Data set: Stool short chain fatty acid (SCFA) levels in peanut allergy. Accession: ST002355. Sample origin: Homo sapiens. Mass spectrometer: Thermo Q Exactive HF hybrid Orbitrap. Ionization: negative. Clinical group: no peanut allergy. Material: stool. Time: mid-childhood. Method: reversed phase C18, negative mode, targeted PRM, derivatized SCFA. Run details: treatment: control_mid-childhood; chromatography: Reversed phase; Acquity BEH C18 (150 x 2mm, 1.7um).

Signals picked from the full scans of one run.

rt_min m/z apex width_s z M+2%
4.02 162.0188 3.5e5 4 - -
4.03 215.0095 2.1e6 6 - -
4.03 233.1545 2.7e5 10 1 -
4.03 171.0192 1.5e5 5 - -
4.05 157.0511 7.7e4 4 - -
4.07 184.9181 9.6e4 6 - -
4.08 221.8002 2.0e5 20 - -
4.08 203.9390 1.4e5 17 - -
4.12 192.9282 3.5e5 23 - -
4.12 194.9237 1.4e5 22 - -
4.12 157.0511 7.0e4 3 - -
4.13 260.9164 9.5e4 23 - -
4.14 225.7956 1.2e5 19 - -
4.14 290.8539 8.0e4 11 - -
4.17 223.7980 2.4e5 18 - -
4.19 205.8392 4.1e5 19 - -
4.19 207.8363 4.0e5 20 1 -
4.21 275.9186 7.2e4 21 - -
4.25 197.8074 5.1e5 22 1 51
4.25 195.8103 3.9e5 23 - -
4.25 209.8333 1.4e5 19 - -
4.25 184.9153 7.1e4 34 - -
4.29 255.8221 5.8e4 28 - -
4.30 232.0032 1.3e5 6 - -
4.32 201.8015 5.2e4 24 - -
4.34 257.8192 6.2e4 27 - -
4.58 184.0357 5.3e4 54 - -
4.58 161.0114 8.4e4 46 - -
4.58 249.0630 5.0e4 48 - -
4.68 154.0249 7.4e4 78 - -
4.68 264.0739 6.5e4 55 - -
4.72 188.0226 5.1e4 66 - -
4.73 166.0249 7.4e4 62 - -
4.73 287.0900 6.2e4 36 - -
4.73 165.0297 5.8e4 42 - -
4.76 165.0409 1.4e5 79 - -
4.76 162.0300 1.3e5 75 - -
4.76 156.0405 1.2e5 60 - -
4.76 239.0784 1.0e5 57 - -
4.76 237.0628 8.6e4 68 - -
4.76 212.0673 8.4e4 70 - -
4.76 266.0896 6.3e4 58 - -
4.76 153.0409 6.2e4 58 - -
4.76 227.0784 5.8e4 40 - -
4.76 186.0514 5.6e4 68 - -
4.76 156.9745 5.6e4 45 - -
4.76 234.0630 5.5e4 57 - -
4.76 176.0225 5.1e4 80 - -
4.76 213.0626 4.9e4 60 - -
4.76 305.1005 4.9e4 53 - -
4.76 170.0563 1.7e5 74 - -
4.76 195.0518 9.4e4 62 - -
4.76 192.0408 6.9e4 72 - -
4.77 198.0515 7.6e4 54 - -
4.77 155.0565 6.7e4 68 - -
4.77 224.0786 5.9e4 69 - -
4.77 155.9905 1.0e5 86 - -
4.79 221.0677 1.6e5 66 - -
4.79 197.0675 1.1e5 79 - -
4.79 225.0627 9.1e4 57 - -
4.79 206.0567 6.5e4 69 - -
4.83 222.0629 5.9e4 69 - -
4.83 202.0385 5.3e4 71 - -
4.86 441.0130 9.3e4 5 - -
4.86 443.0101 8.4e4 5 - -
4.88 262.0946 9.0e4 80 - -
4.88 173.9254 8.7e4 127 - -
4.88 260.0790 7.9e4 75 - -
4.88 179.0567 3.3e5 100 - -
4.88 176.0458 1.8e5 72 - -
4.88 209.0676 1.8e5 77 - -
4.88 236.0787 1.1e5 77 - -
4.88 248.0788 1.0e5 67 - -
4.88 233.0678 1.0e5 64 - -
4.88 210.0516 1.0e5 37 - -
4.88 207.0520 9.8e4 60 - -
4.88 211.0833 9.0e4 73 - -
4.88 251.0786 7.9e4 61 - -
4.88 183.0517 7.2e4 71 - -
4.88 278.0895 7.1e4 74 - -
4.88 289.1056 6.7e4 69 - -
4.88 219.0520 6.5e4 53 - -
4.88 208.0835 6.5e4 73 - -
4.88 252.0738 6.1e4 39 - -
4.88 215.0571 6.0e4 71 - -
4.88 188.0459 5.9e4 53 - -
4.88 226.0830 5.7e4 71 - -
4.88 184.0277 5.4e4 81 - -
4.88 290.0897 5.3e4 57 - -
4.88 238.0944 5.2e4 71 - -
4.88 280.1052 4.8e4 63 - -
4.93 253.0942 6.3e4 74 - -
4.98 189.0412 8.6e4 75 - -
4.98 274.0948 6.1e4 74 - -
4.99 194.0677 6.8e4 76 - -
4.99 214.8326 6.3e4 107 - -
5.00 275.0900 6.2e4 69 - -
5.09 337.1156 1.8e5 6 - -
5.16 277.1055 4.9e4 63 - -
5.34 263.0787 8.4e5 5 1 -
5.35 247.0836 6.9e4 10 - -
5.35 331.0662 4.9e4 5 - -
5.63 224.0673 6.5e4 7 - -
5.71 180.0407 4.2e5 11 - -
5.87 196.0721 1.0e5 11 - -
5.89 187.0064 9.0e4 61 - -
5.89 197.1238 1.7e5 6 1 -
5.89 234.0557 8.3e4 6 - -
5.90 266.0713 5.0e4 6 - -
5.90 181.0803 3.6e5 7 1 -
5.91 198.0725 2.3e5 6 - -
5.91 183.0959 5.3e4 7 - -
5.92 197.0752 2.1e7 7 1 1
5.92 233.0524 8.6e5 6 - -
5.92 235.0494 2.7e5 6 - -
5.92 196.0691 1.5e5 6 - -
5.92 265.0635 8.1e4 6 - -
5.92 212.8343 7.8e4 103 - -
5.92 196.0606 7.1e4 6 - -
5.92 341.9983 5.9e4 7 - -
5.92 194.0566 1.3e7 6 - -
5.92 260.0716 5.8e4 6 - -
5.92 231.0369 5.8e4 5 - -
5.92 262.0445 5.6e4 7 - -
5.93 178.0614 3.9e5 11 - -
5.93 193.0489 9.8e4 6 - -
5.93 196.0674 9.6e4 7 - -
5.93 178.0250 5.7e4 7 - -
5.94 195.0599 1.1e6 7 - -
5.94 230.0335 5.3e5 6 - -
5.94 207.8362 2.0e5 14 - -
5.94 232.0306 1.8e5 6 - -
5.94 199.0819 7.4e4 7 - -
5.94 209.8333 6.5e4 8 - -
5.94 215.8680 5.3e4 11 - -
5.94 205.8391 2.0e5 11 - -
5.95 226.9657 1.0e5 297 - -
6.26 233.9534 5.7e4 4 - -
6.43 159.0667 2.8e5 154 - -
6.75 210.0781 7.3e4 57 - -
6.88 213.0890 7.8e4 56 - -
6.91 157.0511 3.1e5 146 - -
6.91 212.0937 5.5e4 46 - -
6.94 236.9293 5.8e4 152 - -
7.02 213.0478 1.5e5 3 - -
7.04 213.1586 2.2e5 1 - -
7.04 187.0968 1.1e5 25 - -
7.06 427.2156 5.2e4 3 - -
7.06 213.1035 3.0e7 5 1 1
7.07 249.0807 1.4e6 4 1 33
7.07 212.0976 7.8e5 5 - -
7.07 197.1086 3.5e5 5 1 -
7.07 214.1008 3.2e5 5 1 -
7.07 281.0916 1.4e5 4 1 -
7.07 276.0997 1.3e5 5 - -
7.07 358.0267 7.6e4 5 - -
7.07 426.0142 6.3e4 5 - -
7.07 315.0294 5.1e4 5 - -
7.07 203.9390 2.0e5 57 - -
7.07 199.1243 7.0e4 6 - -
7.08 440.1133 7.5e4 5 - -
7.09 310.9311 6.5e4 263 - -
7.09 213.0471 1.3e5 4 - -
7.09 209.0695 8.2e4 5 - -
7.10 192.0772 1.6e5 7 1 -
7.10 207.0645 5.0e4 5 - -
7.11 208.0723 8.8e6 6 1 1
7.11 244.0492 3.4e5 5 - -
7.11 246.0463 1.1e5 5 - -
7.57 272.0348 1.0e5 5 - -
7.63 210.0516 7.8e4 5 - -
7.74 227.1048 8.1e4 3 - -
7.74 300.1215 6.1e4 6 - -
7.82 187.0731 4.9e4 4 - -
7.89 187.0731 5.1e4 6 - -
7.93 364.1421 6.8e4 5 - -
8.04 187.0730 5.6e4 5 - -
8.04 225.0992 5.0e4 23 - -
8.05 186.0667 8.9e4 15 - -
8.06 221.1041 7.4e4 13 - -
8.06 187.0730 6.4e4 2 - -
8.15 211.0834 1.2e5 15 - -
8.15 256.0841 1.0e5 13 - -
8.15 270.0999 7.1e4 13 - -
8.15 214.0731 3.3e5 27 - -
8.15 232.0838 3.0e5 13 1 -
8.15 220.0837 2.5e5 8 - -
8.15 218.0680 2.2e5 15 - -
8.15 209.0676 2.1e5 15 - -
8.15 217.0728 2.1e5 13 - -
8.15 158.0464 2.1e5 27 - -
8.15 246.0996 1.9e5 10 - -
8.15 244.0839 1.9e5 10 - -
8.15 229.0841 1.9e5 5 - -
8.15 255.1000 1.8e5 15 - -
8.15 190.0616 1.8e5 6 - -
8.15 181.0724 1.7e5 18 - -
8.15 199.0620 1.7e5 15 - -
8.15 184.0721 1.6e5 28 - -
8.15 172.0509 1.6e5 8 - -
